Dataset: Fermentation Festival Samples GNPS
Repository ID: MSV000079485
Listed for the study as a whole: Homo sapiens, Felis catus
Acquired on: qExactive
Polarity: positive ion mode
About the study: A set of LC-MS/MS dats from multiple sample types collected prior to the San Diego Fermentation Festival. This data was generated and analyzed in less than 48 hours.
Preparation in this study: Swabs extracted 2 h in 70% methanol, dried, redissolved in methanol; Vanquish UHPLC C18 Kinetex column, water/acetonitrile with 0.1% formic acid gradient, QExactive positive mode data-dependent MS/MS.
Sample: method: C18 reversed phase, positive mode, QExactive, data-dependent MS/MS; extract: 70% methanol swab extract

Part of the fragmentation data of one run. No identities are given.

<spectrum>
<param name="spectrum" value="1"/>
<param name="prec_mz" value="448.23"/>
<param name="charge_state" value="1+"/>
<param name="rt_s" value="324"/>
<m_z>105.0338 149.0596 163.0752</m_z>
<ab>35 45 100</ab>
</spectrum>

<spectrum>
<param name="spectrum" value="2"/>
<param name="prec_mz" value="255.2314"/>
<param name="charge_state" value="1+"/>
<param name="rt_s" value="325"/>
<m_z>107.0858 109.1014 111.0805 111.1173 115.0755 121.1013 123.1167 125.0962 129.0915 135.1168 137.1327 139.1114 147.1167 149.1324 153.1272 163.1479 167.1429 177.1637 181.1576 195.1739 219.2108 237.2214</m_z>
<ab>62 55 29 25 7 82 29 39 6 100 19 40 5 93 29 62 17 25 18 6 76 21</ab>
</spectrum>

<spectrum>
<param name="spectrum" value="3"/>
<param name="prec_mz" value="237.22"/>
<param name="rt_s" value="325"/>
<m_z>105.0337 107.0857 109.1013 111.0808 111.1170 113.0961 121.1012 123.1169 125.0962 131.0850 135.1169 137.1322 141.0911 145.1012 149.1321 153.1274 163.1481 177.1632 195.1165 219.0902 219.2105 237.2206</m_z>
<ab>9 51 48 25 14 7 75 33 10 8 77 15 8 8 60 7 37 11 10 33 91 100</ab>
</spectrum>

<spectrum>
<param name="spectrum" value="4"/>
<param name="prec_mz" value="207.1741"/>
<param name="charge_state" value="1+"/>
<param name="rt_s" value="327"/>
<m_z>105.0703 107.0858 109.1016 123.8772 133.1010 147.1164 149.0958 151.1114 189.0911 189.1635 194.1218 207.1738</m_z>
<ab>20 100 7 4 26 6 5 7 6 23 5 42</ab>
</spectrum>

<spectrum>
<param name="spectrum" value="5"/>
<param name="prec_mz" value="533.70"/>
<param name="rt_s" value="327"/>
<m_z>105.0338 106.0370 163.0751 164.0785 197.0119 295.0846 301.1084 381.1002 382.1037 399.1108 503.1368 504.1403</m_z>
<ab>100 8 64 7 13 4 6 29 7 14 63 22</ab>
</spectrum>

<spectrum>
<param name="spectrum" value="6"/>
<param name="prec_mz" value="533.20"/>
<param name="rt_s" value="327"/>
<m_z>105.0337 163.0751 197.0119 209.0645 301.1085 341.0686 381.1003 399.1109 503.1368 504.1402 521.1471</m_z>
<ab>100 68 11 4 9 4 33 16 79 9 4</ab>
</spectrum>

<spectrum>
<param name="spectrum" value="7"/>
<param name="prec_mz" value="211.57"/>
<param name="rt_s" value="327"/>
<m_z>105.0338 179.0013 197.0119</m_z>
<ab>100 18 75</ab>
</spectrum>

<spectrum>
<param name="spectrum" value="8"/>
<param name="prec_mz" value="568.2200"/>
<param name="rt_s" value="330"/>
<m_z>105.0338 149.0596 163.0751 193.0858</m_z>
<ab>17 100 5 12</ab>
</spectrum>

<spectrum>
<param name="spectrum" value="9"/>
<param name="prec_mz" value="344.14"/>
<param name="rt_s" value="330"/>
<m_z>105.0338 106.0371 163.0752 164.0786</m_z>
<ab>100 54 97 92</ab>
</spectrum>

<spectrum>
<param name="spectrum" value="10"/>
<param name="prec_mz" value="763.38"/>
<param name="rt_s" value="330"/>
<m_z>146.9816 203.0442 221.0546 321.1432 365.1355 421.2319</m_z>
<ab>18 6 7 35 11 100</ab>
</spectrum>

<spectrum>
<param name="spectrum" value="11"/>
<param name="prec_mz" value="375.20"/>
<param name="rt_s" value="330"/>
<m_z>105.0338 106.0371 163.0753 164.0787 261.0234 262.0258 263.0215 264.0196 320.0672</m_z>
<ab>100 18 42 11 8 5 5 5 4</ab>
</spectrum>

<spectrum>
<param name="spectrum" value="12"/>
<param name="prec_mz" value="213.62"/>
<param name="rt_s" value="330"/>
<m_z>105.0338 191.2058 201.0046</m_z>
<ab>100 4 60</ab>
</spectrum>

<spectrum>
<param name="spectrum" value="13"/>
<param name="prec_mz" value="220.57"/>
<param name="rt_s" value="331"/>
<m_z>105.0338 163.0752 179.0014 197.0119 215.0224</m_z>
<ab>100 25 5 20 6</ab>
</spectrum>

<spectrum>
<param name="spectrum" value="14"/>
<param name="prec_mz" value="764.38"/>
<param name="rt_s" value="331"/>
<m_z>146.9816 203.0442 221.0546 321.1430 322.1466 365.1358 366.1386 421.2317 422.2353</m_z>
<ab>32 9 10 44 20 10 11 100 90</ab>
</spectrum>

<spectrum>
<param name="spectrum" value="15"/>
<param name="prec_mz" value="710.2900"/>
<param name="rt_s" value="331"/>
<m_z>365.1353 366.1388 367.1414 368.1439</m_z>
<ab>52 98 100 49</ab>
</spectrum>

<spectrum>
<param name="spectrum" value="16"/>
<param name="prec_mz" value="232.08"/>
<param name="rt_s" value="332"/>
<m_z>105.0338 163.0751 179.0012 197.0119 215.0224</m_z>
<ab>100 8 14 58 20</ab>
</spectrum>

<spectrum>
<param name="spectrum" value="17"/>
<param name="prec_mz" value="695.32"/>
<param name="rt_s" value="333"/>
<m_z>105.0337 121.0648 133.0860 163.0751 235.0050 253.0155 293.0468 311.0569 317.0102 333.1498 335.1660 339.0314 353.1761 365.1353 397.0724 415.0823 509.2562 677.3071</m_z>
<ab>53 5 7 100 9 22 22 39 4 10 91 6 32 99 12 8 5 9</ab>
</spectrum>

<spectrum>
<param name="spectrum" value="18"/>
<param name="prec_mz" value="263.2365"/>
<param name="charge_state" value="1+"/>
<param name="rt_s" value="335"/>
<m_z>105.0702 107.0857 109.1014 119.0857 121.1012 123.1169 133.1011 135.1167 137.1323 147.1166 149.1322 151.1477 161.1323 163.1479 165.1636 175.1479 177.1637 179.1788 189.1638 199.0637 245.2260 263.2365</m_z>
<ab>14 20 61 23 29 32 35 24 14 23 23 9 30 20 15 25 8 11 14 8 100 100</ab>
</spectrum>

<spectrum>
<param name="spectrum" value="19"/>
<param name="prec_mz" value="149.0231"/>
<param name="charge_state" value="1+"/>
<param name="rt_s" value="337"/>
<m_z>105.0338 111.0444 121.0286 149.0233</m_z>
<ab>14 1 15 100</ab>
</spectrum>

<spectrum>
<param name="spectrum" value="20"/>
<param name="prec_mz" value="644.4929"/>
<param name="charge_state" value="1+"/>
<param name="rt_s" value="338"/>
<m_z>111.1171 117.0911 131.0702 133.0859 177.1120</m_z>
<ab>9 13 4 100 21</ab>
</spectrum>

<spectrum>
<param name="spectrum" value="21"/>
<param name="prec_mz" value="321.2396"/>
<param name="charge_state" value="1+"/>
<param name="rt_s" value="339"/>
<m_z>257.1421 275.1523 275.1798 303.2298 321.2398</m_z>
<ab>39 65 3 15 100</ab>
</spectrum>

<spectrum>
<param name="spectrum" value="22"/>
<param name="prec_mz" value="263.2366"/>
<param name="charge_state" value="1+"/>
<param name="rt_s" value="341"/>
<m_z>105.0702 107.0859 109.1015 119.0856 121.1013 123.1169 133.1011 135.1168 137.1325 147.1166 149.1324 151.1480 161.1323 163.1481 165.1635 175.1480 179.1792 189.1642 217.0739 219.2109 245.2261 263.2366</m_z>
<ab>17 18 62 22 32 31 36 23 14 30 23 10 31 19 17 23 11 13 8 9 100 100</ab>
</spectrum>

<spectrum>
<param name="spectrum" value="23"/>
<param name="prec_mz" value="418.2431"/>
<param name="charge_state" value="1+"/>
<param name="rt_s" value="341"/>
<m_z>123.0077 141.0181 159.0287 169.0130 187.0235 215.0183 225.0754 243.0860 271.0807</m_z>
<ab>9 40 44 64 100 34 8 8 6</ab>
</spectrum>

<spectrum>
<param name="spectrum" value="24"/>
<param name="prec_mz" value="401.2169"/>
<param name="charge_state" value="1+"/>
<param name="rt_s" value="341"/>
<m_z>123.0077 141.0181 159.0286 169.0129 187.0235 215.0183 225.0755</m_z>
<ab>24 85 69 95 100 14 4</ab>
</spectrum>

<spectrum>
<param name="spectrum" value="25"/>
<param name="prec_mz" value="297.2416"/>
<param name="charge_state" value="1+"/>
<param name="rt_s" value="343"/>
<m_z>107.0858 109.1014 113.0963 119.0856 121.1012 123.1169 125.0961 127.1117 133.1012 135.1168 137.1323 147.1166 149.1323 153.1273 155.1428 167.1430 169.1221 173.1321 251.2363 261.2207 279.2317 297.2406</m_z>
<ab>22 100 9 12 30 48 20 18 12 29 16 14 16 11 9 8 85 9 9 14 38 21</ab>
</spectrum>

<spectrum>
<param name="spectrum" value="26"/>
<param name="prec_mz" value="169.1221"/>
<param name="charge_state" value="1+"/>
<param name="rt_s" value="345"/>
<m_z>105.0702 107.0858 109.0650 109.1016 111.0443 111.0809 113.0599 121.1017 123.1170 125.0960 127.0753 133.1011 151.1117 169.1222</m_z>
<ab>5 14 3 11 1 1 16 1 8 1 7 8 8 100</ab>
</spectrum>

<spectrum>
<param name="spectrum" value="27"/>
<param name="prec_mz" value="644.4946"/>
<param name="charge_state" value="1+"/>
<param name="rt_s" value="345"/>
<m_z>111.1171 117.0911 131.0703 133.0859 177.1119</m_z>
<ab>5 12 6 100 19</ab>
</spectrum>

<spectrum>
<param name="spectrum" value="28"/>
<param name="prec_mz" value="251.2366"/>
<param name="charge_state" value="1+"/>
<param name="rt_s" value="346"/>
<m_z>107.0858 109.1014 121.1013 123.1169 135.1167 141.1273 151.1480 169.1585 233.2261 251.2365</m_z>
<ab>8 38 19 7 11 13 10 100 5 48</ab>
</spectrum>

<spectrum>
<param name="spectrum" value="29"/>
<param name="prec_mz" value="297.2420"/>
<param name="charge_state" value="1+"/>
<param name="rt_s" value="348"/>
<m_z>107.0858 109.1014 121.1013 123.1169 135.1167 137.1325 141.1271 149.0962 149.1323 153.1273 169.1586 183.1378 233.2260 243.2100 251.2365 261.2204 279.2316</m_z>
<ab>14 18 17 8 20 5 7 5 6 41 25 100 8 6 22 8 11</ab>
</spectrum>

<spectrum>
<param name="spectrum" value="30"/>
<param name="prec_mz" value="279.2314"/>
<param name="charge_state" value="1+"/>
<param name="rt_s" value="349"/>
<m_z>107.0858 109.1014 111.0808 119.0855 121.1013 123.1169 131.0860 133.1013 135.0805 135.1167 137.1325 145.1012 149.0958 149.1324 153.1272 159.1167 163.1478 173.1326 233.2257 243.2099 261.2208 279.2312</m_z>
<ab>52 44 11 9 46 17 12 9 12 61 13 11 14 19 100 9 11 9 12 10 21 26</ab>
</spectrum>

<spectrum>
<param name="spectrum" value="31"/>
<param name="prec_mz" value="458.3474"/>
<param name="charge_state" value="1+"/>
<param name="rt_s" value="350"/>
<m_z>121.0649 133.0859 147.0804 149.0958 163.1114 165.0908 177.1121 209.1169 227.1267 247.2053 291.2313 315.1795</m_z>
<ab>100 83 15 5 4 83 11 26 5 32 29 26</ab>
</spectrum>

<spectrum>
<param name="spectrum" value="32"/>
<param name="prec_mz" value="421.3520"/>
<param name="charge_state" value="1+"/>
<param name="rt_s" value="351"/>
<m_z>111.1172 133.0859 151.0966 163.0518 177.1120 195.1231 239.1490</m_z>
<ab>6 100 7 9 13 6 12</ab>
</spectrum>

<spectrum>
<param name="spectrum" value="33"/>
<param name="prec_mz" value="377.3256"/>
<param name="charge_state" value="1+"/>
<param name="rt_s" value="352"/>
<m_z>107.0707 111.1170 133.0859 151.0964 177.1118 195.1225 354.2023</m_z>
<ab>10 6 100 15 14 44 5</ab>
</spectrum>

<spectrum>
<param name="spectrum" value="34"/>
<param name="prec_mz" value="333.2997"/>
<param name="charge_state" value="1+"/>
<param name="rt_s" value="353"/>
<m_z>107.0705 113.1328 133.0859 151.0963</m_z>
<ab>11 5 69 100</ab>
</spectrum>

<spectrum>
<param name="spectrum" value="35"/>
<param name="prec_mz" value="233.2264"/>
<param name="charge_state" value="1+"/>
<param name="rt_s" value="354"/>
<m_z>107.0859 109.1015 121.1013 123.1169 135.1167 137.1324 149.1325 151.1481 163.1482 165.1636 191.1791 233.2261</m_z>
<ab>25 21 100 11 88 9 25 18 7 8 6 70</ab>
</spectrum>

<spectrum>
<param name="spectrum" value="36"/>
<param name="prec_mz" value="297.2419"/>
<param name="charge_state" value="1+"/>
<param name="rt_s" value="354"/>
<m_z>107.0858 109.1015 121.1013 123.1171 135.1167 137.1323 139.0751 147.1167 149.1324 151.1479 153.0909 159.1170 161.1318 163.1485 167.1429 173.1321 177.1640 183.1379 233.2262 243.2094 261.2207 279.2316</m_z>
<ab>56 38 100 14 76 16 8 9 32 12 4 4 4 14 36 4 7 10 70 19 15 4</ab>
</spectrum>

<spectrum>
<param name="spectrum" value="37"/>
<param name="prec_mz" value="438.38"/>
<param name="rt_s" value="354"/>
<m_z>111.1171 133.0859 151.0963 177.1119 195.1226 239.1484</m_z>
<ab>5 100 8 17 8 28</ab>
</spectrum>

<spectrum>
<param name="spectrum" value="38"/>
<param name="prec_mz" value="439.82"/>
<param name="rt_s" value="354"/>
<m_z>102.0677 117.0913 124.0806 133.0859 134.0892 151.0963 177.1120 239.1483 240.1522</m_z>
<ab>8 4 6 100 18 4 16 9 7</ab>
</spectrum>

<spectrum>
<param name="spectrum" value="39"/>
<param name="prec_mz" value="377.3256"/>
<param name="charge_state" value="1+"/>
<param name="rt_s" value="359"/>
<m_z>107.0706 111.1171 133.0859 151.0965 177.1121 195.1227</m_z>
<ab>11 4 100 13 12 35</ab>
</spectrum>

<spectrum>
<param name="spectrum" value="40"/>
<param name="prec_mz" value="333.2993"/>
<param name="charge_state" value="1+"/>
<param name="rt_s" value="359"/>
<m_z>107.0705 111.1171 133.0858 151.0964</m_z>
<ab>13 8 72 100</ab>
</spectrum>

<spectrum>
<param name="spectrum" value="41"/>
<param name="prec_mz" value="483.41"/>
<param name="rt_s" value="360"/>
<m_z>111.1171 133.0859 134.0892 177.1120 178.1153 283.1746 284.1780</m_z>
<ab>4 100 29 22 9 6 6</ab>
</spectrum>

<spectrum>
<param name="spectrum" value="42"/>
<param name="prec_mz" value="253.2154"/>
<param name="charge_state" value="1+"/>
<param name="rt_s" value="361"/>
<m_z>105.0702 107.0858 109.0651 109.1015 111.1171 119.0856 121.1013 123.0807 123.1169 133.1011 135.1167 137.0961 137.1324 141.1273 147.1166 149.1324 151.1117 151.1477 161.1322 175.1478 193.1952 217.1948</m_z>
<ab>36 38 14 100 22 67 33 22 54 69 32 27 18 27 49 12 11 10 26 11 9 21</ab>
</spectrum>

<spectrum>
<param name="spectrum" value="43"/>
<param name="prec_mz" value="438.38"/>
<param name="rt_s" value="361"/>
<m_z>111.1170 133.0859 151.0962 177.1119 195.1226 239.1485</m_z>
<ab>4 100 8 14 6 22</ab>
</spectrum>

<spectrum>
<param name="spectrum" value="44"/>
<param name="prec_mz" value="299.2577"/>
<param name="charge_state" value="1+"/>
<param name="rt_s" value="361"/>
<m_z>105.0699 107.0858 109.1014 111.1170 119.0857 121.1015 123.1170 133.1012 135.1169 137.1325 141.1273 147.1166 149.1324 151.1117 161.1323 163.1479 169.1587 175.1479 235.2423 245.2263 253.2521 263.2375</m_z>
<ab>9 26 40 22 17 14 53 21 11 9 100 17 12 8 17 9 9 13 10 24 17 12</ab>
</spectrum>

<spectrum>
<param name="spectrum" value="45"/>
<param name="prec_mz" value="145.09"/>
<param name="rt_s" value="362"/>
<m_z>103.9560 121.9663 122.0195</m_z>
<ab>20 100 50</ab>
</spectrum>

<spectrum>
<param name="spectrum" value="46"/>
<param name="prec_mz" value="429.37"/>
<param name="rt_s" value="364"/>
<m_z>107.0858 109.1014 121.1012 123.1169 133.0860 133.1011 135.1167 145.1010 147.1165 149.1325 157.1010 159.1167 175.1112 185.1323 199.1476 211.1474 229.1585 239.1789 253.1943 393.3513 411.3618 429.3722</m_z>
<ab>26 34 30 30 24 25 30 35 32 26 61 50 32 29 23 22 23 23 33 100 85 50</ab>
</spectrum>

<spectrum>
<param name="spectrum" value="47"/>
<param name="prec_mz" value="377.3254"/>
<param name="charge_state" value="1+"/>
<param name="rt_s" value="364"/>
<m_z>107.0705 133.0858 151.0965 177.1123 195.1225</m_z>
<ab>12 100 15 11 35</ab>
</spectrum>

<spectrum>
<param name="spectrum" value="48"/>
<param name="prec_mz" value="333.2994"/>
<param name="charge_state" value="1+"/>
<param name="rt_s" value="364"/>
<m_z>107.0707 133.0859 151.0963</m_z>
<ab>14 67 100</ab>
</spectrum>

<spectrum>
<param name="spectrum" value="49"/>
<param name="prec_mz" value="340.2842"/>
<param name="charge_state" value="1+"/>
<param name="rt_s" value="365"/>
<m_z>109.1014 111.1170 119.0857 121.1014 123.1167 133.1009 135.1166 137.0958 142.1589 147.1166 149.1321 154.1225 161.1323 163.1476 165.1269 172.1333 245.2259 263.2365 280.2630 298.2735 322.2734 340.2838</m_z>
<ab>9 5 4 5 5 8 4 4 12 6 5 6 7 4 5 5 12 15 27 79 12 100</ab>
</spectrum>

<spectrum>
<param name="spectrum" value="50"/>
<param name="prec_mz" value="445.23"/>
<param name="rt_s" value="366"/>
<m_z>177.0284 179.0675 259.0337 277.0445 287.1012 289.1167 315.0961 333.1065 343.1638 345.1796 371.1587 389.1691 445.2321</m_z>
<ab>7 32 43 3 11 3 67 21 22 5 14 61 100</ab>
</spectrum>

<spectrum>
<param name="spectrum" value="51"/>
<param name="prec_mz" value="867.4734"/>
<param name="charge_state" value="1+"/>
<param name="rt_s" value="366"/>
<m_z>259.0336 315.0961 333.1066 343.1639 371.1586 389.1691 445.2319</m_z>
<ab>8 17 5 5 6 24 100</ab>
</spectrum>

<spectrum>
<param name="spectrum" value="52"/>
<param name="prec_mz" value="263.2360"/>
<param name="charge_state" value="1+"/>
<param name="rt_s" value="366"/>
<m_z>105.0701 107.0857 109.1013 119.0856 121.1012 123.1168 133.1010 135.1167 137.1322 147.1166 149.1323 151.1479 161.1322 163.1479 165.1635 175.1479 179.1791 189.1635 203.1791 219.2103 245.2259 263.2364</m_z>
<ab>16 19 58 23 30 31 34 24 12 31 23 9 28 21 16 22 13 14 6 7 100 94</ab>
</spectrum>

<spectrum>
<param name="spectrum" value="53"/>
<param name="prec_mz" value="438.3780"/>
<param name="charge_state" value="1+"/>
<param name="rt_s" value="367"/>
<m_z>111.1170 133.0858 151.0964 177.1119 195.1222 239.1484</m_z>
<ab>5 100 7 14 8 21</ab>
</spectrum>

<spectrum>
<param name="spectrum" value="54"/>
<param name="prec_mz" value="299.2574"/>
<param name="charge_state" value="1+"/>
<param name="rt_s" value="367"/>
<m_z>107.0857 109.1014 111.1170 119.0856 121.1013 123.1169 133.1011 135.1167 137.0964 137.1323 147.1167 149.1325 151.1115 155.1430 161.1321 163.1478 165.1271 175.1478 179.1428 189.1636 245.2260 263.2363</m_z>
<ab>39 100 68 44 54 53 78 47 29 26 67 44 31 38 60 34 28 45 26 32 93 46</ab>
</spectrum>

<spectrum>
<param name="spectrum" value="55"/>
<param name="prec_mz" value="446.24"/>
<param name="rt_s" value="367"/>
<m_z>177.0287 179.0676 180.0711 259.0338 260.0374 287.1012 288.1043 315.0963 316.0997 333.1070 334.1104 343.1643 344.1674 346.1826 371.1583 372.1623 389.1699 390.1728 446.2357</m_z>
<ab>5 17 12 24 17 5 5 25 39 8 13 6 18 4 3 11 13 49 100</ab>
</spectrum>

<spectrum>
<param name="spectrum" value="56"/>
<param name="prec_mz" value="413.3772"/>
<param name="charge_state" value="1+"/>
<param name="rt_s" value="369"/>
<m_z>105.0702 107.0858 109.1014 121.1012 133.1012 135.1166 145.1010 147.1166 149.1324 159.1167 161.1324 173.1323 175.1480 187.1479 201.1635 213.1635 215.1793 227.1789 241.1945 255.2103 395.3668 413.3776</m_z>
<ab>20 13 18 11 21 15 17 22 13 54 24 29 13 16 19 25 13 12 15 23 100 30</ab>
</spectrum>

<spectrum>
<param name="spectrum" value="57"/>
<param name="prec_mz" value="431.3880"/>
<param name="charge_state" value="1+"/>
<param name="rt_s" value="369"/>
<m_z>105.0701 107.0858 109.1014 121.1014 123.1170 133.0860 133.1010 135.1167 145.1010 147.1166 149.1323 159.1167 161.1324 173.1322 177.1269 187.1480 201.1635 213.1634 241.1948 255.2102 395.3668 413.3773</m_z>
<ab>17 10 17 12 12 11 19 14 15 18 14 51 18 19 10 18 20 20 14 16 71 100</ab>
</spectrum>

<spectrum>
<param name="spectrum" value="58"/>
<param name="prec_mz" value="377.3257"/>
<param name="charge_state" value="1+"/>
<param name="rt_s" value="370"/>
<m_z>107.0706 133.0859 151.0964 177.1120 195.1224</m_z>
<ab>12 100 17 13 35</ab>
</spectrum>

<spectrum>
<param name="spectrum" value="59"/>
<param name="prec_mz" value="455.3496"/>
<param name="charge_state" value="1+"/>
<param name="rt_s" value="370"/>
<m_z>119.0856 133.0860 133.1010 135.1168 189.1636 207.1742 215.1429 229.1585 231.1740 233.1533 243.1740 247.1689 419.3305 437.3409 455.3517</m_z>
<ab>4 6 4 4 33 100 8 68 9 41 4 27 6 52 39</ab>
</spectrum>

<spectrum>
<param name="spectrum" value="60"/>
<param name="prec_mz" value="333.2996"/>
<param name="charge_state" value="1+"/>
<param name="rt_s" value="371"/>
<m_z>107.0705 133.0859 151.0963</m_z>
<ab>12 51 100</ab>
</spectrum>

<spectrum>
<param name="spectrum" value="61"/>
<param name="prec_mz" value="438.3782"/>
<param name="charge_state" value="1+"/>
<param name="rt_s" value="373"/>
<m_z>133.0859 151.0963 177.1120 195.1227 239.1486</m_z>
<ab>100 8 16 8 21</ab>
</spectrum>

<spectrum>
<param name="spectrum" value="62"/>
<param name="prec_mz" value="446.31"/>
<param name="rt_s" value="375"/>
<m_z>125.0597 179.0701 197.0807 207.0650 225.0754 281.1378</m_z>
<ab>5 35 6 100 26 12</ab>
</spectrum>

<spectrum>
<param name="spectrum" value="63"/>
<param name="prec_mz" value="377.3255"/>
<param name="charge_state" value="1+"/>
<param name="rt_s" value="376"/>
<m_z>133.0859 151.0964 177.1122 195.1226</m_z>
<ab>100 13 11 34</ab>
</spectrum>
